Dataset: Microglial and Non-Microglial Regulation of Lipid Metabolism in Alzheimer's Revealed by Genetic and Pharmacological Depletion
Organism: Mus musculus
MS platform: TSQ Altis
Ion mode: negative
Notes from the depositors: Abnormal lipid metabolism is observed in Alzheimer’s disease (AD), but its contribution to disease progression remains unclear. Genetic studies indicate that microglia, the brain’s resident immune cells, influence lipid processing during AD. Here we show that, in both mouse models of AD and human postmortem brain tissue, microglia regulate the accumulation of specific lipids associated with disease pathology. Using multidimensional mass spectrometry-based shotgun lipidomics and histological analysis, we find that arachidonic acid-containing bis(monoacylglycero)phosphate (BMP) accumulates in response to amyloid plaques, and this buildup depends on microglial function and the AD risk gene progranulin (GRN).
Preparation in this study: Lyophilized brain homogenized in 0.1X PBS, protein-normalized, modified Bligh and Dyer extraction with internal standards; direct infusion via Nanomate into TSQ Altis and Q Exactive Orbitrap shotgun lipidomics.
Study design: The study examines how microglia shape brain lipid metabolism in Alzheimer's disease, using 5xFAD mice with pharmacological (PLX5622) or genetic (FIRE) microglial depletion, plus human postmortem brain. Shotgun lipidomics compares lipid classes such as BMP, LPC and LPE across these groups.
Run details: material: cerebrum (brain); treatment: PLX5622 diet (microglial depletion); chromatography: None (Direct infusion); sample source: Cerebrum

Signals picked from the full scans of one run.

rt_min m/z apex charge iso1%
0.04 728.5 3.4e4 - -
0.04 682.9 1.3e4 - -
0.05 615.2 1.2e4 - -
0.05 907.7 1.2e4 - -
0.07 895.2 1.9e4 - -
0.07 980.3 1.8e4 - -
0.07 620.0 1.3e4 - -
0.07 872.2 1.3e4 - -
0.07 823.1 1.2e4 1 83
0.07 966.7 1.2e4 - -
0.07 901.2 1.1e4 - -
0.07 935.9 9.9e3 - -
0.07 620.9 8.5e3 - -
0.07 654.5 6.2e3 - -
0.08 884.6 1.6e4 - -
0.08 719.1 1.6e4 - -
0.08 720.2 1.6e4 1 70
0.08 937.4 1.5e4 - -
0.08 785.1 1.5e4 1 66
0.08 705.4 1.2e4 - -
0.08 644.7 1.0e4 - -
0.09 973.4 1.9e4 - -
0.09 989.3 1.9e4 1 65
0.09 672.8 1.6e4 - -
0.09 863.7 1.2e4 - -
0.09 829.4 1.2e4 - -
0.09 950.0 1.2e4 - -
0.09 853.4 1.1e4 - -
0.09 982.6 9.7e3 - -
0.09 948.0 8.6e3 - -
0.09 611.6 5.6e3 - -
0.11 982.2 3.2e4 - -
0.11 985.8 2.5e4 - -
0.11 657.3 2.2e4 - -
0.11 940.7 2.2e4 1 54
0.11 954.2 2.1e4 - -
0.11 958.6 1.6e4 - -
0.11 992.0 1.5e4 - -
0.11 847.1 1.4e4 - -
0.11 951.8 1.2e4 - -
0.11 900.0 1.0e4 - -
0.11 666.2 1.0e4 - -
0.11 784.2 1.0e4 - -
0.11 833.4 9.3e3 - -
0.11 802.5 6.7e3 - -
0.12 612.2 1.9e4 - -
0.12 609.3 1.8e4 - -
0.12 849.7 1.7e4 - -
0.12 737.3 1.6e4 - -
0.12 909.2 1.5e4 - -
0.12 727.6 1.4e4 - -
0.12 680.7 1.4e4 - -
0.12 914.6 1.3e4 - -
0.12 669.0 1.2e4 - -
0.12 632.3 1.1e4 - -
0.12 665.7 1.1e4 - -
0.12 614.3 9.4e3 - -
0.12 650.2 8.7e3 - -
0.12 960.1 8.1e3 - -
0.12 706.3 6.2e3 - -
0.13 680.5 2.4e4 - -
0.13 918.3 1.9e4 - -
0.13 881.8 1.4e4 - -
0.13 857.2 1.4e4 - -
0.13 838.1 1.4e4 - -
0.13 605.3 1.3e4 - -
0.13 712.2 1.0e4 - -
0.15 749.0 3.3e4 1 50
0.15 722.4 2.0e4 1 72
0.15 945.1 1.9e4 1 55
0.15 716.3 1.6e4 - -
0.15 965.2 1.6e4 - -
0.15 757.0 1.4e4 - -
0.15 751.2 1.3e4 - -
0.15 921.0 1.2e4 - -
0.15 800.5 1.2e4 - -
0.15 691.1 1.1e4 - -
0.15 998.8 1.1e4 - -
0.15 630.4 9.8e3 - -
0.16 988.3 2.4e4 - -
0.16 732.7 2.4e4 - -
0.16 672.3 2.2e4 - -
0.16 968.0 2.0e4 - -
0.16 900.4 1.8e4 - -
0.16 865.7 1.7e4 1 80
0.16 922.0 1.5e4 - -
0.16 635.3 1.5e4 - -
0.16 798.6 1.5e4 1 63
0.16 923.6 1.5e4 - -
0.16 652.4 1.4e4 - -
0.16 654.1 1.3e4 - -
0.16 640.1 1.1e4 - -
0.16 827.9 9.7e3 - -
0.16 616.8 9.0e3 - -
0.16 697.6 8.7e3 - -
0.16 803.1 8.3e3 - -
0.17 825.1 2.5e4 - -
0.17 879.0 2.0e4 - -
0.17 895.1 1.9e4 1 81
0.17 833.7 1.9e4 - -
0.17 656.9 1.8e4 - -
0.17 661.2 1.6e4 - -
0.17 851.3 1.6e4 - -
0.17 744.2 1.5e4 - -
0.17 604.8 1.5e4 1 42
0.17 740.1 1.4e4 - -
0.17 952.6 1.2e4 - -
0.17 705.1 1.2e4 - -
0.17 971.7 1.2e4 1 90
0.17 754.2 1.1e4 - -
0.17 675.8 1.1e4 - -
0.19 777.1 2.4e4 - -
0.19 772.9 2.3e4 - -
0.19 724.7 2.0e4 - -
0.19 769.3 1.7e4 - -
0.19 830.3 1.6e4 - -
0.19 783.3 1.3e4 - -
0.19 735.9 1.3e4 - -
0.19 781.5 1.2e4 - -
0.19 752.3 9.9e3 - -
0.19 937.0 8.0e3 - -
0.19 643.6 4.5e3 - -
0.20 770.3 2.4e4 - -
0.20 812.9 2.3e4 - -
0.20 739.2 1.5e4 - -
0.20 723.9 1.4e4 - -
0.20 689.1 1.3e4 - -
0.20 606.9 1.1e4 - -
0.20 997.3 1.1e4 - -
0.21 734.1 2.0e4 - -
0.21 822.6 1.9e4 - -
0.21 972.3 1.8e4 - -
0.21 876.7 1.7e4 - -
0.21 755.2 1.6e4 - -
0.21 610.2 1.5e4 - -
0.21 677.1 1.5e4 - -
0.21 967.3 1.5e4 - -
0.21 888.2 1.4e4 - -
0.21 813.1 1.4e4 - -
0.21 991.1 1.3e4 - -
0.21 875.8 1.2e4 - -
0.21 874.4 1.1e4 - -
0.21 759.0 9.4e3 - -
0.21 655.9 5.6e3 - -
0.23 846.1 2.4e4 - -
0.23 992.9 2.2e4 1 67
0.23 915.1 1.9e4 - -
0.23 958.2 1.7e4 - -
0.23 947.3 1.7e4 - -
0.23 906.4 1.6e4 - -
0.23 717.0 1.4e4 - -
0.23 799.3 1.3e4 - -
0.23 963.9 1.3e4 - -
0.23 696.4 1.2e4 - -
0.23 666.3 8.1e3 - -
0.24 756.1 2.0e4 - -
0.24 642.3 1.8e4 - -
0.24 935.2 1.7e4 1 79
0.24 956.7 1.6e4 - -
0.24 674.6 1.5e4 - -
0.24 693.0 1.5e4 - -
0.24 943.6 1.4e4 - -
0.24 895.7 1.0e4 - -
0.24 665.9 9.8e3 - -
0.25 775.4 2.4e4 1 58
0.25 861.3 2.3e4 - -
0.25 823.1 2.1e4 - -
0.25 998.6 1.9e4 - -
0.25 653.5 1.7e4 - -
0.25 949.3 1.5e4 - -
0.25 671.0 1.3e4 - -
0.25 800.0 1.3e4 - -
0.25 898.3 1.2e4 - -
0.27 931.2 2.4e4 - -
0.27 759.3 2.1e4 - -
0.27 977.3 1.3e4 - -
0.27 970.0 1.3e4 - -
0.27 722.0 1.2e4 - -
0.28 819.2 2.0e4 - -
0.28 725.3 1.9e4 - -
0.28 849.3 1.9e4 - -
0.28 862.9 1.8e4 - -
0.28 927.3 1.8e4 - -
0.29 980.2 2.4e4 - -
0.29 615.2 2.1e4 - -
0.29 695.0 2.0e4 - -
0.29 918.2 1.9e4 - -
0.29 974.4 1.6e4 - -
0.29 636.2 1.4e4 - -
0.31 974.8 2.7e4 - -
0.31 930.3 2.6e4 - -
0.31 758.4 1.7e4 - -
0.31 999.4 1.7e4 - -
0.31 991.5 1.6e4 - -
0.31 985.4 1.4e4 - -
0.32 822.4 2.7e4 - -
0.32 624.2 2.4e4 - -
0.32 955.7 2.0e4 - -
0.32 711.4 1.9e4 - -
0.32 609.2 1.8e4 - -
